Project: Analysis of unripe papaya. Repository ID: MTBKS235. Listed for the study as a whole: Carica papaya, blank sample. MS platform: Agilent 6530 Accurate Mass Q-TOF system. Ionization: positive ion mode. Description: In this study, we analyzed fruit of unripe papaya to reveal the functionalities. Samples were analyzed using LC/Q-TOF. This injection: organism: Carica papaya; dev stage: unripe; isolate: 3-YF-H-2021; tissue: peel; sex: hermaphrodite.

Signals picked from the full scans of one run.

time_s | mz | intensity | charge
25 | 924.015 | 3.9e3 | -
28 | 922.010 | 9.8e4 | 1
28 | 121.051 | 3.4e4 | 1
44 | 182.982 | 3.1e3 | -
49 | 922.010 | 1.0e5 | 1
49 | 121.051 | 3.3e4 | 1
51 | 182.982 | 3.3e3 | -
66 | 182.982 | 3.1e3 | -
66 | 924.014 | 4.3e3 | -
70 | 922.010 | 1.2e5 | 1
70 | 121.051 | 3.1e4 | 1
73 | 924.014 | 4.4e3 | -
92 | 922.010 | 1.3e5 | 1
92 | 121.051 | 3.2e4 | 1
92 | 158.002 | 1.1e4 | -
94 | 116.978 | 3.1e3 | -
94 | 923.012 | 2.3e4 | -
96 | 924.014 | 4.3e3 | -
97 | 128.024 | 3.1e3 | -
97 | 111.010 | 5.9e3 | -
97 | 151.035 | 8.2e3 | -
97 | 104.009 | 4.8e3 | -
97 | 251.160 | 1.1e4 | -
97 | 168.050 | 7.5e3 | -
97 | 68.984 | 3.3e3 | -
97 | 185.065 | 3.3e3 | -
97 | 87.926 | 3.1e3 | -
98 | 110.009 | 3.2e4 | -
98 | 127.024 | 1.6e4 | 1
98 | 84.960 | 1.0e4 | -
98 | 112.004 | 6.6e3 | -
98 | 125.986 | 1.2e4 | -
98 | 140.955 | 6.3e3 | -
98 | 143.001 | 1.1e4 | -
98 | 132.003 | 6.8e3 | -
98 | 145.034 | 4.5e3 | -
99 | 149.019 | 3.9e3 | -
99 | 182.983 | 4.7e3 | -
101 | 121.051 | 3.0e4 | -
101 | 96.962 | 3.2e3 | -
102 | 128.952 | 3.9e3 | -
103 | 114.102 | 4.4e3 | -
104 | 131.129 | 2.0e4 | 1
104 | 147.112 | 1.9e4 | -
104 | 145.144 | 5.5e3 | -
104 | 293.182 | 4.5e3 | -
104 | 309.165 | 4.4e3 | -
104 | 130.087 | 6.1e3 | -
105 | 156.076 | 1.1e4 | 1
105 | 175.118 | 4.7e4 | -
107 | 189.159 | 2.5e4 | -
108 | 164.073 | 9.4e3 | -
108 | 251.031 | 4.8e3 | -
108 | 442.795 | 3.4e3 | -
108 | 122.925 | 3.1e4 | -
108 | 206.885 | 1.1e4 | -
108 | 274.873 | 7.5e3 | -
108 | 458.768 | 4.9e3 | -
108 | 526.757 | 3.7e3 | -
108 | 544.729 | 3.5e3 | -
108 | 542.730 | 5.9e3 | -
108 | 124.923 | 4.9e3 | -
109 | 290.847 | 1.9e4 | 1
110 | 292.933 | 5.7e3 | -
110 | 208.972 | 2.8e4 | 1
110 | 192.998 | 5.1e3 | -
110 | 371.025 | 4.5e3 | -
111 | 378.981 | 1.3e4 | 1
111 | 155.042 | 5.2e3 | -
111 | 262.068 | 1.2e4 | 1
111 | 213.074 | 5.7e3 | -
111 | 171.016 | 1.4e4 | -
111 | 317.095 | 3.3e3 | -
112 | 304.149 | 9.6e3 | 1
112 | 222.029 | 3.4e3 | -
112 | 185.032 | 7.1e3 | -
112 | 176.121 | 4.2e3 | -
112 | 326.128 | 3.8e3 | -
112 | 334.070 | 4.6e3 | -
112 | 333.069 | 3.9e4 | 1
112 | 224.112 | 1.7e4 | -
112 | 319.033 | 8.0e3 | -
112 | 60.045 | 5.3e3 | -
112 | 206.102 | 5.2e3 | -
112 | 347.084 | 5.1e3 | -
112 | 228.006 | 3.7e3 | -
112 | 342.137 | 3.3e3 | -
113 | 337.170 | 7.6e3 | 1
113 | 116.034 | 5.8e4 | 1
113 | 106.050 | 2.1e4 | 1
113 | 238.091 | 1.0e4 | 1
113 | 135.064 | 7.6e3 | -
113 | 133.060 | 8.4e5 | -
113 | 220.081 | 2.0e4 | 1
113 | 258.109 | 4.8e3 | -
113 | 922.010 | 1.2e5 | -
113 | 122.963 | 3.5e3 | -
113 | 88.041 | 1.2e4 | -
113 | 98.983 | 3.1e3 | -
114 | 481.081 | 4.9e3 | -
115 | 87.053 | 4.3e4 | -
115 | 268.107 | 1.3e4 | -
115 | 238.090 | 8.7e3 | -
115 | 135.062 | 6.5e3 | -
115 | 101.071 | 5.5e3 | -
115 | 643.137 | 5.4e3 | 1
115 | 259.091 | 7.3e4 | 1
115 | 296.115 | 6.9e4 | 1
115 | 105.110 | 2.9e4 | -
115 | 84.044 | 1.3e4 | -
115 | 120.065 | 2.3e4 | -
115 | 218.065 | 4.3e3 | -
115 | 319.034 | 3.8e3 | -
116 | 250.095 | 5.9e3 | -
116 | 149.072 | 3.2e3 | -
116 | 102.055 | 1.1e4 | -
116 | 74.058 | 3.5e3 | -
117 | 311.130 | 5.7e3 | -
117 | 309.129 | 2.0e5 | -
117 | 291.118 | 1.9e4 | -
117 | 234.096 | 9.8e3 | -
117 | 149.066 | 4.3e3 | -
117 | 252.107 | 1.1e4 | -
117 | 264.107 | 5.0e3 | -
117 | 166.053 | 3.5e3 | -
117 | 174.968 | 3.4e3 | -
118 | 86.060 | 8.1e3 | -
118 | 148.062 | 5.4e4 | -
118 | 310.127 | 3.2e4 | -
118 | 475.176 | 2.1e4 | -
118 | 282.117 | 1.4e4 | -
118 | 273.107 | 1.1e4 | -
118 | 280.995 | 3.8e3 | -
118 | 476.168 | 9.8e3 | -
118 | 203.149 | 6.7e3 | -
118 | 298.064 | 5.4e3 | 2
118 | 104.070 | 8.9e4 | 1
118 | 230.101 | 4.8e3 | -
119 | 266.123 | 4.4e5 | 1
119 | 248.112 | 7.1e4 | 1
119 | 162.111 | 5.0e3 | -
119 | 292.114 | 4.6e3 | -
119 | 432.169 | 3.2e3 | -
119 | 414.045 | 5.3e3 | -
119 | 190.019 | 3.1e3 | -
119 | 490.176 | 6.6e3 | 1
120 | 446.186 | 5.8e3 | 1
120 | 415.052 | 5.0e3 | -
120 | 280.055 | 3.7e3 | -
120 | 289.559 | 3.2e3 | -
120 | 114.066 | 1.2e4 | -
120 | 199.025 | 5.2e3 | -
120 | 69.034 | 4.1e3 | -
120 | 127.039 | 1.8e4 | -
120 | 180.085 | 6.4e3 | -
120 | 113.964 | 6.0e3 | -
120 | 385.091 | 4.1e3 | -
120 | 99.044 | 3.6e3 | -
121 | 145.049 | 1.4e4 | -
121 | 85.029 | 8.8e3 | -
121 | 204.086 | 5.3e3 | -
121 | 381.080 | 5.1e3 | -
121 | 198.096 | 4.6e3 | -
121 | 495.019 | 4.2e3 | 1
121 | 397.042 | 3.5e3 | -
121 | 163.060 | 7.3e3 | -
121 | 160.096 | 6.6e3 | -
121 | 97.029 | 5.9e3 | -
121 | 360.149 | 3.4e4 | -
121 | 98.984 | 1.2e4 | -
121 | 370.083 | 8.7e3 | 2
121 | 234.989 | 5.2e3 | -
121 | 343.123 | 5.1e3 | -
121 | 236.112 | 4.9e3 | -
121 | 129.066 | 4.6e3 | -
122 | 325.112 | 1.3e4 | -
122 | 177.063 | 3.9e3 | -
122 | 739.159 | 3.2e3 | -
122 | 541.142 | 6.0e3 | 2
122 | 186.969 | 4.5e3 | -
122 | 138.055 | 1.6e5 | 1
122 | 132.077 | 7.9e3 | -
122 | 361.153 | 4.9e3 | -
122 | 365.105 | 3.7e3 | -
122 | 261.037 | 3.1e3 | -
123 | 117.074 | 5.9e3 | -
123 | 216.980 | 4.6e3 | -
123 | 116.071 | 8.6e4 | -
126 | 134.080 | 4.8e3 | -
126 | 70.066 | 1.2e4 | -
126 | 278.121 | 4.6e3 | -
126 | 349.207 | 5.2e3 | 1
126 | 205.083 | 4.7e3 | -
127 | 175.108 | 3.5e5 | 1
127 | 129.102 | 4.2e3 | -
127 | 112.076 | 1.7e4 | -
128 | 337.160 | 7.7e4 | 1
128 | 131.118 | 1.9e4 | -
128 | 293.170 | 1.3e4 | -
128 | 319.149 | 1.0e4 | -
